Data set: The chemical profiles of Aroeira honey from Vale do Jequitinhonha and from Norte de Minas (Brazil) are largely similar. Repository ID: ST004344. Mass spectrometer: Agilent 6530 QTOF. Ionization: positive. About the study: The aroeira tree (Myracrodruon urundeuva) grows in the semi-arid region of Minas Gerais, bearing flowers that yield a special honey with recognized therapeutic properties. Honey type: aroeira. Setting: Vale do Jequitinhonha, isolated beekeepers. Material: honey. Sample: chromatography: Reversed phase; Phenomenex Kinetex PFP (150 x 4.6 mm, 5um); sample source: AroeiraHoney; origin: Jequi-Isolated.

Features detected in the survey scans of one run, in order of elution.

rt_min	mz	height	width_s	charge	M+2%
2.88	129.056	1.1e3	10	-	-
2.88	369.083	1.0e3	7	-	-
2.88	307.107	1.0e3	10	-	-
2.88	422.166	3.5e3	13	1	-
2.88	212.925	1.7e3	21	-	-
2.88	159.024	1.7e3	20	-	-
2.88	110.047	1.7e3	5	-	-
2.88	411.097	1.2e3	5	-	-
2.88	293.066	1.1e3	6	-	-
2.88	141.006	1.1e3	2	-	-
2.88	152.073	9.7e2	4	-	-
2.88	169.047	9.2e2	3	-	-
2.89	541.174	2.9e3	15	1	-
2.89	189.014	1.6e3	12	-	-
2.89	207.029	1.4e3	36	-	-
2.89	171.021	1.4e3	4	-	-
2.89	156.960	1.4e3	13	-	-
2.89	300.113	1.3e3	10	-	-
2.89	282.073	1.3e3	4	-	-
2.89	127.074	1.2e3	16	-	-
2.89	132.102	1.2e3	14	-	-
2.89	460.154	1.1e3	8	-	-
2.89	544.134	9.9e2	4	-	-
2.89	250.087	9.9e2	9	-	-
2.89	282.109	9.6e2	11	-	-
2.90	145.009	3.2e3	25	-	-
2.90	332.967	2.3e3	28	-	-
2.90	284.996	1.5e3	25	-	-
2.90	324.129	1.4e3	6	-	-
2.90	212.056	1.4e3	5	-	-
2.90	462.160	1.2e3	8	-	-
2.90	254.993	1.2e3	6	-	-
2.90	146.054	1.1e3	10	-	-
2.90	109.102	1.1e3	13	-	-
2.90	266.998	9.6e2	3	-	-
2.90	170.035	9.3e2	3	-	-
2.91	302.142	1.6e3	7	-	-
2.91	437.127	1.5e3	8	-	-
2.91	185.005	1.4e3	25	-	-
2.91	173.026	1.4e3	3	-	-
2.91	333.079	1.2e3	4	-	-
2.91	144.069	9.7e2	7	-	-
2.92	114.948	3.8e3	18	-	-
2.92	120.056	1.8e3	9	-	-
2.92	234.151	1.8e3	4	-	-
2.92	362.604	1.2e3	4	-	-
2.92	114.969	1.2e3	7	-	-
2.92	472.201	1.1e3	7	-	-
2.92	313.101	1.1e3	6	-	-
2.93	198.112	1.5e3	17	-	-
2.93	271.079	1.3e3	4	-	-
2.93	239.011	1.3e3	3	-	-
2.93	280.094	1.3e3	8	-	-
2.93	273.073	1.1e3	3	-	-
2.93	217.124	1.1e3	6	-	-
2.93	279.001	1.0e3	6	-	-
2.94	348.099	3.4e3	14	-	-
2.94	437.056	2.3e3	17	-	-
2.94	183.031	1.3e3	4	-	-
2.94	160.096	1.2e3	9	-	-
2.94	237.153	1.1e3	6	-	-
2.94	332.141	9.4e2	11	-	-
2.94	206.976	9.2e2	8	-	-
2.94	244.118	2.5e3	6	-	-
2.94	360.150	2.4e3	9	-	-
2.94	203.096	2.0e3	8	-	-
2.94	263.131	1.7e3	5	-	-
2.94	143.083	1.2e3	11	-	-
2.94	453.027	1.1e3	19	-	-
2.94	182.536	9.6e2	7	-	-
2.95	185.040	2.6e3	13	-	-
2.95	451.031	2.4e3	21	-	-
2.95	322.150	2.1e3	13	-	-
2.95	479.047	2.0e3	26	-	-
2.95	142.087	1.9e3	13	-	-
2.95	234.147	1.8e3	7	-	-
2.95	176.966	1.8e3	6	-	-
2.95	599.110	1.1e3	9	-	-
2.95	368.110	1.1e3	7	-	-
2.95	378.172	1.0e3	7	-	-
2.95	202.105	1.0e3	5	-	-
2.95	180.067	9.5e2	7	-	-
2.95	415.053	9.3e2	14	-	-
2.96	296.125	3.7e3	10	-	-
2.96	242.101	1.7e3	3	-	-
2.96	259.082	1.4e3	12	-	-
2.96	114.066	1.4e3	7	-	-
2.96	254.997	1.3e3	4	-	-
2.96	215.014	1.2e3	14	-	-
2.96	377.103	1.1e3	4	-	-
2.96	156.957	1.0e3	4	-	-
2.96	398.202	9.4e2	3	-	-
2.97	128.952	1.8e3	9	-	-
2.97	301.016	1.7e3	12	-	-
2.97	271.037	1.3e3	8	-	-
2.97	173.030	1.2e3	8	-	-
2.97	265.050	1.2e3	4	-	-
2.97	182.964	1.1e3	9	-	-
2.97	305.134	1.0e3	11	-	-
2.97	368.114	9.7e2	15	-	-
